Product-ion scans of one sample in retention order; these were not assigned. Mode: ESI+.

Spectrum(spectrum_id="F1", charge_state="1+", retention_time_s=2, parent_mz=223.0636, peakList={54.0499: 2069, 75.0832: 2266, 90.9157: 1906, 108.9594: 2050, 195.0817: 2290, 209.0132: 10000})

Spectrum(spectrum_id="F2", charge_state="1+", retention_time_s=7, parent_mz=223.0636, peakList={61.0403: 2184, 72.0418: 2090, 75.9685: 2183, 85.9100: 1967, 89.9557: 1827, 209.0131: 10000})

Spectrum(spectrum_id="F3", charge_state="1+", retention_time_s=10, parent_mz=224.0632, peakList={56.0343: 6025, 78.1139: 6084, 82.9218: 6704, 91.0579: 6514, 112.9534: 6152, 209.0125: 10000})

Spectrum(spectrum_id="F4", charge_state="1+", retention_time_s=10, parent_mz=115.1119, peakList={81.0008: 589, 90.9483: 1161, 91.0582: 10000, 95.0164: 618, 96.9960: 2778, 106.9985: 556, 108.9590: 799, 113.0106: 494})

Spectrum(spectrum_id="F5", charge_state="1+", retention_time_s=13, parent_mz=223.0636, peakList={50.9223: 4502, 51.9834: 4863, 145.0327: 5142, 209.0130: 10000})

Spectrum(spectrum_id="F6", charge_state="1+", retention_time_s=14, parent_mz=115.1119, peakList={73.0407: 497, 81.0008: 840, 90.9485: 2202, 91.0582: 10000, 93.0373: 577, 95.0164: 1035, 96.9958: 927, 103.1160: 503})

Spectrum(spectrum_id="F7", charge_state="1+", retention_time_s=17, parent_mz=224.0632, peakList={86.8972: 6060, 91.0580: 6484, 161.8842: 5640, 209.0126: 10000})

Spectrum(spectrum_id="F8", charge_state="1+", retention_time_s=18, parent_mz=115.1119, peakList={76.1053: 474, 81.0009: 1010, 90.9307: 439, 90.9481: 1449, 91.0582: 10000, 93.0372: 785, 95.0168: 748, 96.9958: 1564})

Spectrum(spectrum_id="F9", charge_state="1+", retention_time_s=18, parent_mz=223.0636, peakList={88.0123: 1990, 91.0580: 2729, 137.9572: 2094, 185.0896: 2045, 209.0135: 10000})

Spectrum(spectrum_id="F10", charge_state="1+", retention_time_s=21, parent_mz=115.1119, peakList={90.9484: 1570, 91.0577: 10000, 92.0580: 360, 92.0614: 468, 93.0374: 592, 95.0167: 1761, 96.9960: 1992, 108.9590: 662})

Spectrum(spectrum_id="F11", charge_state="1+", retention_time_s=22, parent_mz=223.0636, peakList={51.9062: 1869, 126.9326: 2109, 130.9071: 2277, 148.9117: 2216, 169.9336: 2629, 209.0134: 10000})

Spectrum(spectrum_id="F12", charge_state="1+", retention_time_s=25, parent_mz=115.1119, peakList={81.0009: 968, 90.9485: 1627, 91.0576: 10000, 95.0166: 1011, 96.9960: 858, 108.9591: 904, 111.0251: 436})

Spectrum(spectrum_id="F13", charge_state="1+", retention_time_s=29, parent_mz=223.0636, peakList={84.9604: 10000, 122.8926: 4993, 203.8088: 4827, 209.0133: 7920})

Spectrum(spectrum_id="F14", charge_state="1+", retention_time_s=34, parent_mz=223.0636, peakList={53.9566: 2217, 82.0398: 2961, 106.8999: 1914, 115.9168: 1851, 142.8570: 2358, 209.0132: 10000})

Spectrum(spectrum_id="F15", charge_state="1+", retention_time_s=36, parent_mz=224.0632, peakList={66.9390: 4495, 91.0315: 4548, 95.9046: 4746, 132.9598: 4858, 155.1348: 5894, 176.9385: 5864, 209.0133: 10000, 212.0778: 5049})

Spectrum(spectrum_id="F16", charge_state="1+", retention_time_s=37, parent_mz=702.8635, peakList={83.9595: 1366, 109.8534: 1593, 136.0078: 1666, 158.9654: 5972, 216.8698: 1403, 226.9532: 10000, 299.2959: 1536, 587.4382: 1587, 617.1346: 1644, 676.8481: 1846})

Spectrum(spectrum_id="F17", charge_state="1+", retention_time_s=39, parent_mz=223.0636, peakList={51.9269: 1447, 58.9540: 1415, 63.0935: 1371, 81.9851: 1510, 129.0601: 1923, 158.1088: 1743, 176.0809: 1688, 209.0133: 10000})

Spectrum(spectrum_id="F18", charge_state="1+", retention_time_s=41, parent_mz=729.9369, peakList={52.9328: 285, 148.9765: 271, 158.0149: 352, 161.1217: 296, 164.8709: 270, 265.9659: 10000, 330.9079: 294, 346.9931: 369, 352.0212: 304, 384.7303: 333, 391.9279: 5806, 392.9374: 1265, 412.8663: 341, 417.4599: 296, 449.0270: 336, 570.3486: 346, 571.5663: 300})

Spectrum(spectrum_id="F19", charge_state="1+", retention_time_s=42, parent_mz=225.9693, peakList={80.0625: 1517, 80.0651: 1422, 122.8309: 1578, 161.9543: 2703, 179.9653: 10000, 197.9758: 5332})

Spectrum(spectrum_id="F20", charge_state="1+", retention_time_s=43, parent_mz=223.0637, peakList={57.5415: 1816, 63.1325: 1952, 79.5630: 1927, 95.3331: 1743, 96.9587: 1798, 112.8663: 1821, 115.4886: 2074, 115.8205: 2069, 120.7200: 1948, 135.2518: 2275, 154.4142: 2128, 173.3416: 1888, 173.5184: 7803, 173.5276: 3948, 209.0130: 10000, 220.6244: 1942})

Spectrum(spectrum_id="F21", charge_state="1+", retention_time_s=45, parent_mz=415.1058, peakList={143.0200: 379, 148.1793: 231, 177.0258: 361, 189.0249: 251, 219.0478: 10000, 220.0522: 269, 261.0459: 1785, 296.9414: 208, 296.9614: 296, 384.7793: 217})

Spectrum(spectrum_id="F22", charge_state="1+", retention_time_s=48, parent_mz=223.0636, peakList={59.2192: 704, 85.3142: 870, 87.7438: 638, 89.7939: 638, 91.0583: 870, 101.7455: 662, 155.7693: 732, 155.8498: 646, 169.6888: 773, 173.5156: 1465, 173.5246: 10000, 184.3358: 674, 209.0127: 1675})

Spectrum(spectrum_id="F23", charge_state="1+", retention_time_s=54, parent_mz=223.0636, peakList={52.9802: 4783, 167.9960: 7334, 191.0621: 5210, 198.8378: 7163, 209.0134: 10000, 217.2234: 5278})

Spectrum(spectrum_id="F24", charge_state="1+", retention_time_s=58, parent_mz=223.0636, peakList={63.3409: 1552, 66.3532: 1530, 69.1005: 1429, 70.0637: 1827, 71.6182: 1924, 72.7521: 1461, 84.7920: 1416, 86.3899: 1653, 98.1921: 1796, 100.3687: 1547, 145.6279: 1626, 173.5246: 10000, 196.7300: 1650, 209.0128: 5522})

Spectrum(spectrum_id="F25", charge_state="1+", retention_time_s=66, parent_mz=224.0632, peakList={50.2269: 1295, 52.5374: 1309, 54.6896: 1208, 69.7326: 1041, 69.9789: 1310, 132.8069: 1284, 142.2022: 1404, 173.5200: 10000, 200.5574: 1378, 209.0130: 3083})

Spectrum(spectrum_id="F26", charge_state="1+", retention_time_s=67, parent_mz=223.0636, peakList={91.0580: 3237, 133.8200: 1930, 162.9050: 2058, 201.8625: 1980, 209.0133: 10000})

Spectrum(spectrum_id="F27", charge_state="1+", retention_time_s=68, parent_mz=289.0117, peakList={116.9879: 331, 144.0119: 753, 144.9832: 718, 145.9901: 10000, 146.9990: 298, 157.0071: 604, 159.0227: 747, 160.0067: 357, 161.0146: 392, 162.9934: 383, 164.0006: 1470, 175.0177: 764, 177.0329: 488, 201.0340: 757, 219.0445: 893})

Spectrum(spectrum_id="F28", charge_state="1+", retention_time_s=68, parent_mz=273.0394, peakList={74.9955: 216, 92.1108: 225, 112.0079: 1866, 130.0177: 10000, 148.0282: 4529, 155.9981: 1534, 166.0397: 241, 174.0075: 5137, 192.0194: 1431, 231.0327: 241})

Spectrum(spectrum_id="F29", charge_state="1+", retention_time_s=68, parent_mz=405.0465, peakList={125.9883: 355, 144.9823: 4666, 145.9914: 533, 146.9988: 344, 155.9991: 326, 157.0060: 3098, 158.0151: 1499, 158.9985: 471, 161.0020: 501, 161.0146: 1541, 162.9936: 1471, 172.0308: 2844, 175.0166: 5381, 186.0087: 8091, 186.9937: 468, 189.0100: 442, 191.0125: 308, 200.0245: 5127, 200.9970: 546, 201.0333: 1130, 204.0193: 10000, 216.0194: 2142})

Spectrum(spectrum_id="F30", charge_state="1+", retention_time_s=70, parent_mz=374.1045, peakList={68.9162: 486, 91.0582: 587, 100.1157: 582, 104.0276: 591, 109.0340: 607, 127.8605: 567, 161.1321: 524, 187.0929: 10000, 188.0954: 843, 205.1048: 1115, 238.8251: 529})

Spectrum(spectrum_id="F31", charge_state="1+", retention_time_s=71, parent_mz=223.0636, peakList={68.9049: 2203, 121.0659: 2468, 173.8313: 2637, 178.9691: 2976, 209.0134: 10000})

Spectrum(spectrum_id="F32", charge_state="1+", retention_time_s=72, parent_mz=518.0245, peakList={58.9222: 272, 130.0415: 266, 136.0619: 2031, 140.8359: 246, 223.0227: 299, 236.9524: 288, 287.9584: 2834, 307.2267: 275, 382.2616: 292, 391.9450: 318, 401.9900: 10000, 402.9958: 410})

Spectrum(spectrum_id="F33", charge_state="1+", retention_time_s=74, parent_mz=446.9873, peakList={70.0828: 874, 131.9349: 814, 136.0620: 10000, 160.1474: 867, 171.9882: 787, 275.0121: 1962, 287.9607: 4014, 303.0068: 1093, 304.9631: 3474, 315.9558: 1266, 398.1525: 1019})

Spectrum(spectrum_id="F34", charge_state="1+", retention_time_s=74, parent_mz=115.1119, peakList={59.9356: 483, 81.0009: 953, 90.9483: 1084, 91.0577: 10000, 95.0166: 779, 96.9960: 2360, 99.8764: 450, 108.9594: 630})

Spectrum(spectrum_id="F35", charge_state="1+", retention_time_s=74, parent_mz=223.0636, peakList={56.0557: 1907, 60.9118: 1797, 119.9956: 1768, 136.0628: 3081, 141.9579: 1812, 181.2117: 1940, 209.0135: 10000})

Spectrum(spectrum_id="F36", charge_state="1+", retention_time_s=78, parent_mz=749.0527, peakList={64.0126: 581, 125.9216: 606, 136.0629: 2488, 219.0478: 695, 287.9601: 1165, 340.7685: 641, 399.9993: 755, 401.9902: 10000, 412.0094: 685, 543.2875: 627, 710.0710: 589})

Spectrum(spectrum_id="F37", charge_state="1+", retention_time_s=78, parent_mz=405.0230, peakList={131.9746: 3352, 140.9884: 1213, 143.9751: 316, 149.9857: 358, 157.9902: 3308, 158.9980: 9146, 173.0011: 3020, 185.0144: 512, 185.9862: 1744, 191.0118: 2961, 199.0185: 1176, 203.0123: 302, 203.9956: 10000, 217.0286: 1283, 222.0074: 321, 226.0403: 3887, 227.0133: 1371, 227.0459: 353, 229.0285: 399, 245.0231: 1031, 271.0400: 563, 275.2069: 304})

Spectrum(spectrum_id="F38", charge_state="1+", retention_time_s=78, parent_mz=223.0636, peakList={56.8892: 2598, 88.1196: 2479, 126.9290: 2480, 192.9070: 2778, 209.0133: 10000})

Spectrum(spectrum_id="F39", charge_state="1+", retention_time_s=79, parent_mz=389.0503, peakList={87.0096: 286, 97.9919: 440, 98.9762: 1266, 107.0910: 303, 109.8553: 332, 109.9922: 359, 116.9869: 486, 128.0030: 362, 137.9790: 290, 170.0128: 5410, 188.0233: 10000, 206.0355: 1837, 232.0148: 326, 346.1931: 331, 383.9956: 307})

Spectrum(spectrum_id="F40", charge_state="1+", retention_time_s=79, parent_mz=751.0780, peakList={133.0765: 295, 136.0629: 1649, 224.9741: 269, 229.1699: 296, 287.9598: 586, 315.9559: 498, 341.9692: 2876, 401.9901: 10000, 402.9956: 596, 447.7973: 266, 665.7362: 283})

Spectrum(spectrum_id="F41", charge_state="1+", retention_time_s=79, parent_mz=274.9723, peakList={63.9849: 559, 87.9338: 541, 114.9726: 710, 119.9039: 523, 122.9772: 775, 131.9752: 1309, 132.9831: 3677, 140.9880: 784, 151.0679: 602, 156.9829: 1198, 157.9911: 2922, 158.9979: 10000, 183.2300: 515, 271.7806: 634})

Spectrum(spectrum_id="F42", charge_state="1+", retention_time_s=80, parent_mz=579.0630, peakList={140.9883: 539, 158.9979: 3088, 185.0150: 587, 200.0246: 1141, 203.9975: 633, 226.0401: 10000, 227.0447: 260, 229.0284: 464, 245.0229: 203, 314.0216: 479, 386.0076: 229, 403.9904: 1075})

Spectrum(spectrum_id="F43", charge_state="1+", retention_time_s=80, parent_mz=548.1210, peakList={83.9770: 790, 92.0681: 869, 96.0093: 866, 100.1378: 964, 172.0465: 2014, 190.0573: 1863, 201.0674: 977, 213.0721: 10000, 226.0570: 2974, 231.0839: 1390, 239.0891: 2917, 343.0356: 1042, 462.7411: 1191, 521.9361: 908})

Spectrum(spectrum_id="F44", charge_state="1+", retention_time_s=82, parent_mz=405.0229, peakList={114.0555: 421, 131.9744: 3054, 140.9884: 1482, 143.9754: 397, 149.9861: 1263, 157.9913: 3748, 158.9980: 9707, 173.0023: 1884, 185.0150: 518, 185.9864: 1853, 191.0115: 2147, 199.0182: 1538, 203.9956: 10000, 217.0287: 1509, 219.0438: 629, 222.0074: 520, 226.0403: 3857, 227.0121: 1188, 243.9664: 370, 245.0232: 1076, 258.0071: 416, 271.0393: 1237})

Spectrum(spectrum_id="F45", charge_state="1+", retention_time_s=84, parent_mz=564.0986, peakList={100.8901: 624, 170.0138: 3557, 188.0231: 10000, 206.0354: 2260, 232.0146: 2698, 250.0254: 1079, 289.7327: 657, 358.3298: 571, 383.0904: 659, 404.1484: 629, 491.0797: 661, 507.6013: 634, 528.6436: 641})

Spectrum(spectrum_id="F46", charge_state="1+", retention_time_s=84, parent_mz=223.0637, peakList={54.5206: 1582, 61.5841: 1412, 68.3553: 1448, 81.7565: 1406, 84.7475: 1863, 91.3673: 1503, 94.5273: 1346, 173.5260: 10000, 209.0131: 7246})

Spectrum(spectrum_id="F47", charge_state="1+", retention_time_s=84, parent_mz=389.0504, peakList={66.0315: 490, 66.0770: 589, 98.9761: 667, 128.0031: 978, 152.0034: 561, 170.0127: 4866, 188.0232: 10000, 201.0851: 595, 206.0352: 1281, 291.7614: 669})

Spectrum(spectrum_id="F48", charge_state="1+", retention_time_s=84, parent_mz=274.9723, peakList={101.0399: 671, 132.9831: 3430, 133.9521: 648, 146.0626: 663, 156.9834: 754, 157.9907: 1346, 158.9980: 10000})

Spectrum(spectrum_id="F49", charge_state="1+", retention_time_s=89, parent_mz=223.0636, peakList={73.0893: 2510, 128.9032: 2688, 142.8471: 2585, 149.0241: 2878, 152.0700: 2930, 170.0357: 2407, 194.0111: 2434, 209.0130: 10000})

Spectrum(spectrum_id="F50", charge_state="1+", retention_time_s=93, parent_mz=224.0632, peakList={68.0663: 5469, 103.0152: 5957, 112.0800: 4956, 209.0132: 10000})

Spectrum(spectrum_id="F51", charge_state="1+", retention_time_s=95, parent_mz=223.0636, peakList={82.1130: 2468, 91.0579: 2126, 107.8748: 2155, 117.8882: 1887, 209.0133: 10000})

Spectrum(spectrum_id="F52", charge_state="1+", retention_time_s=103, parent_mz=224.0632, peakList={73.9474: 4883, 97.9069: 4714, 171.9110: 4722, 209.0133: 10000})

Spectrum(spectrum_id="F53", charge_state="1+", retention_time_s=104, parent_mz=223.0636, peakList={74.9616: 1472, 91.0582: 1788, 209.0036: 1888, 209.0136: 10000})

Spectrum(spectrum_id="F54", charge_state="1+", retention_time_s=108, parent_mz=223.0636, peakList={65.5806: 1560, 75.4792: 1370, 87.4720: 1842, 91.0580: 2654, 110.0665: 1760, 136.6904: 2070, 163.2292: 1447, 170.2667: 1693, 173.5191: 4426, 173.5280: 2676, 196.7041: 1544, 209.0132: 10000})

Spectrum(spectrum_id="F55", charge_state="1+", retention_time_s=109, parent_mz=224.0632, peakList={88.9705: 2561, 105.0523: 2620, 209.0126: 10000, 216.0561: 2554})

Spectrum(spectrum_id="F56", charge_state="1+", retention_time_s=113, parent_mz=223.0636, peakList={98.9658: 2365, 113.9690: 2411, 184.1575: 2247, 189.7753: 2695, 194.0184: 2634, 209.0131: 10000})

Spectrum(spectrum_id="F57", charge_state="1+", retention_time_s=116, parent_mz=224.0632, peakList={75.1167: 1295, 100.7161: 1235, 112.2844: 1447, 173.5249: 10000, 209.0132: 2698, 209.3663: 1487})

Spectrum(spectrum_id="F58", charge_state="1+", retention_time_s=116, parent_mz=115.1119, peakList={57.9008: 438, 81.0007: 554, 86.0911: 428, 90.9485: 1874, 91.0582: 10000, 95.0165: 904, 96.9960: 1749, 105.1445: 370})

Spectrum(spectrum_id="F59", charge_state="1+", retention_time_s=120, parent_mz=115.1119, peakList={81.0007: 1598, 90.9486: 2102, 91.0582: 10000, 95.0165: 1772, 96.9958: 573})

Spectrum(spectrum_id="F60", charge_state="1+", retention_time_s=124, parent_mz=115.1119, peakList={60.0265: 380, 81.0010: 1859, 90.9484: 1481, 91.0576: 10000, 92.0577: 673, 92.0617: 485, 95.0164: 570, 96.9960: 1831, 105.0744: 448, 108.8989: 451})

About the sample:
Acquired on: Thermo Fusion
Material: metabolite standards
Run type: standard
Dataset: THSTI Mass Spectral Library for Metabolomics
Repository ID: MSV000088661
